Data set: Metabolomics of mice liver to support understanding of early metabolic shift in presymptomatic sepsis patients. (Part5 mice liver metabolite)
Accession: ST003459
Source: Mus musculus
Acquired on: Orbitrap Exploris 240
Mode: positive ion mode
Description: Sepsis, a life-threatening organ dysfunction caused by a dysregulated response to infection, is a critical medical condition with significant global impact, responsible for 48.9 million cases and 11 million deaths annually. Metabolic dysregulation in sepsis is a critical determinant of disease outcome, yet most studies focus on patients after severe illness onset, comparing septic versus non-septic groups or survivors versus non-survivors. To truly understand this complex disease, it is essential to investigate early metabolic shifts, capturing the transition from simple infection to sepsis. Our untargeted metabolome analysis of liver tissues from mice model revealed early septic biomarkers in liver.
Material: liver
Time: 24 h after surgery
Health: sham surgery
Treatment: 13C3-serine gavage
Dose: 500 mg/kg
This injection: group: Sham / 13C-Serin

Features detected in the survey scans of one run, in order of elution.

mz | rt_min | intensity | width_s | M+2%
613.362 | 6.90 | 3.5e5 | 3 | -
140.107 | 6.90 | 3.5e5 | 3 | -
95.085 | 6.90 | 3.4e5 | 7 | -
316.223 | 6.90 | 2.9e5 | 9 | -
756.398 | 6.90 | 2.4e5 | 5 | -
241.068 | 6.90 | 2.2e5 | 3 | -
636.351 | 6.90 | 1.2e5 | 4 | -
309.181 | 6.91 | 1.2e6 | 3 | -
456.282 | 6.91 | 1.2e6 | 3 | -
556.758 | 6.91 | 8.5e5 | 3 | -
696.438 | 6.91 | 5.2e5 | 2 | -
331.163 | 6.91 | 4.1e5 | 2 | -
348.723 | 6.91 | 3.5e5 | 3 | -
828.184 | 6.91 | 2.7e5 | 3 | -
772.112 | 6.91 | 1.9e5 | 5 | -
237.170 | 6.91 | 1.1e5 | 7 | -
146.118 | 6.93 | 9.8e5 | 3 | -
721.890 | 6.93 | 7.8e5 | 3 | -
463.726 | 6.93 | 6.3e5 | 3 | -
636.693 | 6.93 | 3.6e5 | 3 | -
374.228 | 6.93 | 1.7e5 | 4 | -
128.107 | 6.93 | 1.5e5 | 11 | -
227.128 | 6.93 | 1.0e5 | 25 | -
733.085 | 6.94 | 1.2e6 | 3 | -
722.389 | 6.94 | 1.2e6 | 3 | -
722.140 | 6.94 | 1.0e6 | 3 | -
831.793 | 6.94 | 5.1e5 | 3 | -
360.213 | 6.94 | 4.8e5 | 3 | -
343.165 | 6.94 | 4.1e5 | 4 | -
399.260 | 6.94 | 3.9e5 | 3 | -
690.381 | 6.94 | 3.8e5 | 4 | -
503.227 | 6.94 | 3.1e5 | 3 | -
812.422 | 6.94 | 3.1e5 | 5 | -
740.410 | 6.94 | 2.2e5 | 3 | -
408.251 | 6.94 | 2.0e5 | 3 | -
435.260 | 6.94 | 1.7e5 | 5 | -
276.181 | 6.95 | 1.0e6 | 3 | -
530.830 | 6.95 | 1.0e6 | 3 | -
540.213 | 6.95 | 8.6e5 | 3 | -
539.645 | 6.95 | 6.0e5 | 3 | -
379.249 | 6.95 | 5.0e5 | 3 | -
294.179 | 6.95 | 4.6e5 | 3 | -
593.682 | 6.95 | 4.2e5 | 3 | -
227.175 | 6.95 | 3.7e5 | 3 | -
586.321 | 6.95 | 3.1e5 | 3 | -
498.804 | 6.95 | 2.4e5 | 4 | -
332.218 | 6.95 | 2.3e5 | 5 | -
236.907 | 6.95 | 9.8e4 | 23 | -
768.953 | 6.96 | 3.5e5 | 2 | -
115.075 | 6.96 | 2.8e5 | 11 | -
764.634 | 6.96 | 2.1e5 | 4 | -
789.424 | 6.96 | 1.6e5 | 3 | -
301.152 | 6.97 | 9.3e5 | 3 | -
933.407 | 6.97 | 5.5e5 | 3 | -
933.465 | 6.97 | 5.1e5 | 3 | -
180.102 | 6.97 | 4.7e5 | 3 | -
798.416 | 6.97 | 4.4e5 | 3 | -
933.525 | 6.97 | 3.8e5 | 3 | -
933.583 | 6.97 | 3.5e5 | 4 | -
771.157 | 6.97 | 3.0e5 | 3 | -
640.343 | 6.97 | 2.4e5 | 4 | -
197.117 | 6.98 | 7.0e5 | 3 | -
401.262 | 6.98 | 6.9e5 | 3 | -
346.234 | 6.98 | 6.1e5 | 3 | -
514.324 | 6.98 | 4.9e5 | 3 | -
237.110 | 6.98 | 4.7e5 | 3 | -
311.142 | 6.98 | 4.7e5 | 3 | -
435.240 | 6.98 | 4.2e5 | 3 | -
215.128 | 6.98 | 3.6e5 | 3 | -
933.287 | 6.98 | 3.4e5 | 3 | -
632.335 | 6.98 | 2.4e5 | 3 | -
842.443 | 6.98 | 2.3e5 | 3 | -
232.154 | 6.98 | 2.2e5 | 3 | -
719.931 | 6.98 | 1.8e5 | 3 | -
415.292 | 6.98 | 1.8e5 | 5 | -
322.915 | 6.98 | 1.1e5 | 32 | -
902.200 | 6.99 | 1.2e6 | 3 | -
827.269 | 6.99 | 1.1e6 | 3 | -
709.017 | 6.99 | 1.1e6 | 3 | -
826.604 | 6.99 | 1.1e6 | 3 | -
724.424 | 6.99 | 8.9e5 | 3 | -
724.674 | 6.99 | 8.8e5 | 3 | -
901.747 | 6.99 | 8.8e5 | 3 | -
902.291 | 6.99 | 7.9e5 | 3 | -
709.089 | 6.99 | 7.7e5 | 3 | -
765.016 | 6.99 | 7.6e5 | 3 | -
763.786 | 6.99 | 7.0e5 | 3 | -
708.733 | 6.99 | 6.5e5 | 3 | -
724.174 | 6.99 | 6.1e5 | 3 | -
708.661 | 6.99 | 5.8e5 | 3 | -
902.383 | 6.99 | 5.1e5 | 4 | -
767.319 | 6.99 | 5.0e5 | 2 | -
618.888 | 6.99 | 4.9e5 | 3 | -
828.599 | 6.99 | 4.4e5 | 3 | -
828.515 | 6.99 | 4.2e5 | 3 | -
763.021 | 6.99 | 4.1e5 | 3 | -
537.837 | 6.99 | 3.9e5 | 3 | -
965.896 | 6.99 | 3.2e5 | 3 | -
764.940 | 6.99 | 3.0e5 | 5 | -
763.941 | 6.99 | 3.0e5 | 4 | -
902.566 | 6.99 | 3.0e5 | 3 | -
764.865 | 6.99 | 2.9e5 | 3 | -
765.324 | 6.99 | 2.7e5 | 3 | -
767.704 | 6.99 | 2.7e5 | 3 | -
771.082 | 6.99 | 2.6e5 | 3 | -
765.247 | 6.99 | 2.5e5 | 3 | -
84.960 | 6.99 | 2.3e5 | 102 | -
632.083 | 6.99 | 2.2e5 | 3 | -
127.112 | 6.99 | 2.1e5 | 3 | -
623.845 | 6.99 | 2.0e5 | 5 | -
193.120 | 6.99 | 1.7e5 | 6 | -
281.196 | 6.99 | 1.3e5 | 5 | -
763.710 | 7.00 | 1.2e6 | 3 | -
823.795 | 7.00 | 1.0e6 | 3 | -
763.095 | 7.00 | 9.5e5 | 3 | -
299.110 | 7.00 | 6.9e5 | 2 | -
366.237 | 7.00 | 6.0e5 | 3 | -
901.657 | 7.00 | 5.2e5 | 3 | -
767.549 | 7.00 | 5.1e5 | 3 | -
828.682 | 7.00 | 5.0e5 | 3 | -
831.263 | 7.00 | 4.8e5 | 3 | -
767.472 | 7.00 | 4.4e5 | 3 | -
767.627 | 7.00 | 4.3e5 | 3 | -
826.520 | 7.00 | 4.2e5 | 3 | -
903.927 | 7.00 | 4.0e5 | 3 | -
665.707 | 7.00 | 3.7e5 | 3 | -
831.345 | 7.00 | 3.7e5 | 3 | -
765.093 | 7.00 | 3.5e5 | 3 | -
767.394 | 7.00 | 3.4e5 | 3 | -
763.864 | 7.00 | 3.0e5 | 4 | -
765.171 | 7.00 | 2.8e5 | 4 | -
906.740 | 7.00 | 2.5e5 | 3 | -
765.401 | 7.00 | 2.4e5 | 7 | -
675.377 | 7.00 | 1.9e5 | 3 | -
766.707 | 7.00 | 1.6e5 | 5 | -
423.275 | 7.01 | 8.8e5 | 3 | -
783.684 | 7.01 | 8.3e5 | 3 | -
783.936 | 7.01 | 7.1e5 | 4 | -
227.212 | 7.01 | 6.9e5 | 3 | -
627.350 | 7.01 | 5.7e5 | 3 | -
626.949 | 7.01 | 4.2e5 | 3 | -
627.551 | 7.01 | 3.7e5 | 3 | -
783.434 | 7.01 | 3.4e5 | 3 | -
902.473 | 7.01 | 3.4e5 | 3 | -
197.078 | 7.01 | 3.4e5 | 3 | -
627.751 | 7.01 | 2.6e5 | 3 | -
648.370 | 7.01 | 2.6e5 | 2 | -
317.125 | 7.01 | 2.4e5 | 5 | -
195.099 | 7.01 | 2.2e5 | 3 | -
784.136 | 7.01 | 2.1e5 | 3 | -
677.873 | 7.01 | 1.1e5 | 4 | -
140.107 | 7.01 | 1.0e5 | 3 | -
563.809 | 7.03 | 8.3e5 | 3 | -
627.149 | 7.03 | 6.3e5 | 4 | -
762.412 | 7.03 | 4.5e5 | 3 | -
116.107 | 7.03 | 1.7e5 | 4 | -
445.288 | 7.04 | 9.1e5 | 3 | -
509.074 | 7.04 | 7.4e5 | 3 | -
299.140 | 7.04 | 4.9e5 | 3 | -
787.440 | 7.04 | 4.5e5 | 5 | -
509.274 | 7.04 | 4.5e5 | 3 | -
629.953 | 7.04 | 4.1e5 | 3 | -
672.376 | 7.04 | 4.1e5 | 3 | -
630.153 | 7.04 | 4.0e5 | 3 | -
212.176 | 7.04 | 3.3e5 | 3 | -
649.570 | 7.04 | 2.8e5 | 3 | -
786.939 | 7.04 | 2.6e5 | 4 | -
629.752 | 7.04 | 2.4e5 | 3 | -
509.474 | 7.04 | 2.3e5 | 3 | -
525.129 | 7.04 | 1.2e5 | 3 | -
787.189 | 7.05 | 5.1e5 | 3 | -
593.337 | 7.05 | 4.4e5 | 3 | -
790.449 | 7.05 | 4.2e5 | 3 | -
630.353 | 7.05 | 3.0e5 | 3 | -
213.110 | 7.05 | 2.6e5 | 3 | -
158.118 | 7.05 | 2.2e5 | 3 | -
141.091 | 7.05 | 2.0e5 | 16 | -
776.229 | 7.05 | 1.9e5 | 4 | -
123.080 | 7.05 | 1.5e5 | 29 | -
467.302 | 7.06 | 7.7e5 | 3 | -
203.121 | 7.06 | 6.5e5 | 4 | -
364.234 | 7.06 | 4.4e5 | 3 | -
87.080 | 7.06 | 1.3e5 | 21 | -
376.226 | 7.07 | 8.9e5 | 5 | -
697.414 | 7.07 | 5.0e5 | 3 | -
707.637 | 7.07 | 4.2e5 | 3 | -
707.889 | 7.07 | 3.8e5 | 3 | -
453.344 | 7.07 | 3.4e5 | 3 | -
325.222 | 7.07 | 2.9e5 | 5 | -
707.386 | 7.07 | 2.2e5 | 5 | -
676.882 | 7.07 | 2.0e5 | 3 | -
378.239 | 7.07 | 1.4e5 | 4 | -
118.979 | 7.07 | 1.0e5 | 43 | -
657.990 | 7.08 | 1.2e6 | 3 | -
658.791 | 7.08 | 7.4e5 | 3 | -
856.453 | 7.08 | 3.1e5 | 3 | -
832.719 | 7.08 | 2.9e5 | 3 | -
398.208 | 7.08 | 2.6e5 | 4 | -
835.961 | 7.08 | 2.1e5 | 3 | -
677.131 | 7.08 | 1.9e5 | 3 | -
165.091 | 7.08 | 1.7e5 | 7 | -
770.609 | 7.09 | 1.1e6 | 3 | -
770.427 | 7.09 | 9.9e5 | 3 | -
846.167 | 7.09 | 9.1e5 | 3 | -
769.428 | 7.09 | 8.9e5 | 3 | -
770.336 | 7.09 | 8.7e5 | 3 | -
846.067 | 7.09 | 8.2e5 | 3 | -
769.243 | 7.09 | 8.1e5 | 3 | -
769.335 | 7.09 | 8.0e5 | 3 | -
770.973 | 7.09 | 7.8e5 | 4 | -
845.966 | 7.09 | 7.8e5 | 3 | -
489.315 | 7.09 | 7.5e5 | 3 | -
769.152 | 7.09 | 7.3e5 | 3 | -
616.388 | 7.09 | 7.0e5 | 3 | -
845.865 | 7.09 | 6.9e5 | 3 | -
506.830 | 7.09 | 6.7e5 | 3 | -
770.883 | 7.09 | 6.5e5 | 3 | -
769.517 | 7.09 | 6.2e5 | 3 | -
769.062 | 7.09 | 5.9e5 | 3 | -
705.140 | 7.09 | 5.8e5 | 3 | -
847.670 | 7.09 | 5.3e5 | 3 | -
706.392 | 7.09 | 5.3e5 | 4 | -
847.568 | 7.09 | 4.8e5 | 3 | -
771.155 | 7.09 | 4.5e5 | 3 | -
551.295 | 7.09 | 4.3e5 | 3 | -
847.470 | 7.09 | 4.3e5 | 3 | -
845.766 | 7.09 | 4.1e5 | 3 | -
771.063 | 7.09 | 4.0e5 | 4 | -
769.608 | 7.09 | 4.0e5 | 3 | -
146.118 | 7.09 | 3.8e5 | 6 | -
771.947 | 7.09 | 3.8e5 | 3 | -
768.970 | 7.09 | 3.7e5 | 3 | -
940.185 | 7.09 | 3.7e5 | 3 | -
847.369 | 7.09 | 3.4e5 | 3 | -
654.730 | 7.09 | 3.3e5 | 4 | -
706.223 | 7.09 | 3.2e5 | 5 | -
846.567 | 7.09 | 3.1e5 | 7 | -
449.276 | 7.09 | 2.7e5 | 4 | -
101.060 | 7.09 | 2.0e5 | 15 | -
143.107 | 7.09 | 1.3e5 | 4 | -
770.700 | 7.10 | 9.4e5 | 4 | -
88.022 | 7.10 | 7.1e5 | 3 | -
511.328 | 7.10 | 6.6e5 | 3 | -
684.131 | 7.10 | 6.0e5 | 3 | -
847.268 | 7.10 | 5.4e5 | 4 | -
719.053 | 7.10 | 4.2e5 | 4 | -
167.107 | 7.10 | 4.0e5 | 12 | -
706.308 | 7.10 | 3.9e5 | 3 | -
846.668 | 7.10 | 3.0e5 | 3 | -
86.096 | 7.10 | 2.9e5 | 6 | -
813.444 | 7.10 | 2.8e5 | 3 | -
844.417 | 7.10 | 1.4e5 | 3 | -
856.398 | 7.11 | 6.5e5 | 3 | -
772.699 | 7.11 | 2.1e5 | 3 | -
711.142 | 7.11 | 1.4e5 | 5 | -
717.593 | 7.13 | 1.1e6 | 3 | -
717.760 | 7.13 | 1.0e6 | 3 | -
533.341 | 7.13 | 7.6e5 | 3 | -
860.910 | 7.13 | 6.9e5 | 3 | -
718.095 | 7.13 | 6.3e5 | 3 | -
861.110 | 7.13 | 5.2e5 | 3 | -
764.403 | 7.13 | 3.4e5 | 7 | -
219.138 | 7.14 | 7.4e5 | 3 | -
335.134 | 7.14 | 4.3e5 | 4 | -
301.162 | 7.14 | 4.0e5 | 3 | -
229.227 | 7.15 | 9.7e5 | 3 | -
366.176 | 7.15 | 7.3e5 | 3 | -
555.355 | 7.15 | 6.5e5 | 3 | -
229.143 | 7.15 | 4.9e5 | 3 | -
373.090 | 7.15 | 4.3e5 | 3 | -
863.645 | 7.15 | 3.7e5 | 3 | -
767.408 | 7.15 | 3.5e5 | 7 | -
740.410 | 7.15 | 3.5e5 | 5 | -
807.456 | 7.15 | 3.3e5 | 3 | -
128.107 | 7.15 | 2.5e5 | 7 | -
87.080 | 7.15 | 1.5e5 | 8 | -
688.471 | 7.16 | 1.2e6 | 3 | -
764.856 | 7.16 | 1.2e6 | 3 | -
765.079 | 7.16 | 9.7e5 | 3 | -
675.767 | 7.16 | 9.4e5 | 3 | -
675.566 | 7.16 | 9.3e5 | 3 | -
675.667 | 7.16 | 8.8e5 | 3 | -
764.633 | 7.16 | 8.6e5 | 3 | -
844.080 | 7.16 | 8.5e5 | 3 | -
750.740 | 7.16 | 7.3e5 | 4 | -
688.571 | 7.16 | 7.2e5 | 4 | -
688.672 | 7.16 | 7.0e5 | 3 | -
675.367 | 7.16 | 7.0e5 | 3 | -
765.190 | 7.16 | 6.3e5 | 5 | -
577.367 | 7.16 | 6.2e5 | 3 | -
750.185 | 7.16 | 5.8e5 | 3 | -
844.207 | 7.16 | 5.7e5 | 4 | -
764.521 | 7.16 | 4.9e5 | 3 | -
688.170 | 7.16 | 4.0e5 | 3 | -
860.337 | 7.16 | 3.9e5 | 3 | -
860.464 | 7.16 | 3.8e5 | 4 | -
863.811 | 7.16 | 3.7e5 | 3 | -
321.131 | 7.16 | 3.6e5 | 3 | -
717.053 | 7.16 | 3.5e5 | 3 | -
169.122 | 7.16 | 2.7e5 | 9 | -
241.141 | 7.16 | 2.4e5 | 3 | -
690.670 | 7.16 | 2.2e5 | 3 | -
777.309 | 7.17 | 1.2e6 | 3 | -
380.252 | 7.17 | 1.2e6 | 3 | -
688.371 | 7.17 | 1.0e6 | 3 | -
699.879 | 7.17 | 9.2e5 | 3 | -
699.579 | 7.17 | 7.7e5 | 4 | -
688.271 | 7.17 | 5.9e5 | 3 | -
716.833 | 7.17 | 5.7e5 | 3 | -
777.755 | 7.17 | 5.6e5 | 3 | -
860.211 | 7.17 | 4.4e5 | 3 | -
843.958 | 7.17 | 4.4e5 | 3 | -
699.480 | 7.17 | 3.9e5 | 3 | -
107.085 | 7.17 | 3.8e5 | 7 | -
806.185 | 7.17 | 3.7e5 | 3 | -
866.141 | 7.17 | 3.7e5 | 3 | -
865.473 | 7.17 | 3.4e5 | 5 | -
700.181 | 7.17 | 3.2e5 | 3 | -
223.130 | 7.17 | 3.0e5 | 4 | -
874.221 | 7.17 | 2.9e5 | 3 | -
676.068 | 7.17 | 2.5e5 | 3 | -
636.346 | 7.17 | 2.0e5 | 3 | -
777.983 | 7.17 | 1.9e5 | 3 | -
81.070 | 7.17 | 1.6e5 | 3 | -
308.900 | 7.17 | 1.3e5 | 28 | -
699.679 | 7.18 | 1.1e6 | 3 | -
959.552 | 7.18 | 1.0e6 | 3 | -
959.351 | 7.18 | 1.0e6 | 3 | -
685.683 | 7.18 | 8.4e5 | 3 | -
685.396 | 7.18 | 8.4e5 | 3 | -
777.199 | 7.18 | 8.3e5 | 3 | -
777.643 | 7.18 | 7.5e5 | 3 | -
959.751 | 7.18 | 7.4e5 | 3 | -
959.151 | 7.18 | 6.7e5 | 3 | -
699.980 | 7.18 | 5.8e5 | 4 | -
959.954 | 7.18 | 5.2e5 | 3 | -
599.380 | 7.18 | 4.6e5 | 3 | -
806.313 | 7.18 | 3.7e5 | 4 | -
777.088 | 7.18 | 3.6e5 | 3 | -
958.951 | 7.18 | 3.0e5 | 3 | -
685.539 | 7.19 | 1.2e6 | 3 | -
696.391 | 7.19 | 1.1e6 | 3 | -
840.478 | 7.19 | 1.0e6 | 4 | -
685.825 | 7.19 | 9.9e5 | 3 | -
672.584 | 7.19 | 9.8e5 | 3 | -
790.319 | 7.19 | 9.6e5 | 4 | -
672.784 | 7.19 | 8.5e5 | 3 | -
799.293 | 7.19 | 7.2e5 | 3 | -
756.418 | 7.19 | 6.7e5 | 2 | -
733.062 | 7.19 | 5.9e5 | 3 | -
711.489 | 7.19 | 5.4e5 | 3 | -
685.968 | 7.19 | 5.4e5 | 4 | -
733.172 | 7.19 | 5.0e5 | 3 | -
806.437 | 7.19 | 4.8e5 | 5 | -
789.653 | 7.19 | 4.6e5 | 4 | -
672.182 | 7.19 | 4.5e5 | 3 | -
713.387 | 7.19 | 3.8e5 | 3 | -
733.394 | 7.19 | 3.6e5 | 6 | -
732.951 | 7.19 | 3.0e5 | 3 | -
921.502 | 7.19 | 2.8e5 | 5 | -
187.126 | 7.19 | 2.1e5 | 355 | -
789.764 | 7.20 | 1.1e6 | 3 | -
711.288 | 7.20 | 1.1e6 | 3 | -
790.210 | 7.20 | 9.7e5 | 4 | -
840.228 | 7.20 | 9.2e5 | 3 | -
672.384 | 7.20 | 8.8e5 | 3 | -
710.788 | 7.20 | 6.6e5 | 3 | -
888.484 | 7.20 | 5.1e5 | 5 | -
686.591 | 7.20 | 5.0e5 | 4 | -
672.985 | 7.20 | 3.6e5 | 3 | -
899.723 | 7.20 | 3.5e5 | 3 | -
711.588 | 7.20 | 3.4e5 | 3 | -
698.412 | 7.20 | 3.4e5 | 3 | -
888.731 | 7.20 | 3.0e5 | 3 | -
713.287 | 7.20 | 2.7e5 | 3 | -
117.091 | 7.20 | 2.6e5 | 5 | -
716.282 | 7.20 | 2.5e5 | 3 | -
560.487 | 7.20 | 2.2e5 | 3 | -
858.737 | 7.20 | 2.2e5 | 3 | -
782.417 | 7.20 | 2.0e5 | 4 | -
798.419 | 7.20 | 1.8e5 | 6 | -
858.236 | 7.21 | 6.5e5 | 3 | -
756.627 | 7.21 | 6.2e5 | 3 | -
839.979 | 7.21 | 5.6e5 | 7 | -
686.791 | 7.21 | 5.1e5 | 3 | -
857.987 | 7.21 | 4.6e5 | 3 | -
686.993 | 7.21 | 3.8e5 | 3 | -
273.167 | 7.21 | 3.6e5 | 5 | -
687.193 | 7.21 | 3.1e5 | 3 | -
207.159 | 7.21 | 2.0e5 | 4 | -
756.830 | 7.22 | 7.2e5 | 3 | -
109.101 | 7.22 | 5.3e5 | 4 | -
830.251 | 7.22 | 4.7e5 | 4 | -
898.496 | 7.22 | 4.5e5 | 3 | -
211.133 | 7.22 | 3.4e5 | 7 | -
197.117 | 7.22 | 2.5e5 | 4 | -
163.977 | 7.22 | 2.5e5 | 55 | -
756.227 | 7.22 | 2.5e5 | 5 | -
103.039 | 7.24 | 1.1e6 | 3 | -
177.112 | 7.24 | 1.1e6 | 3 | -
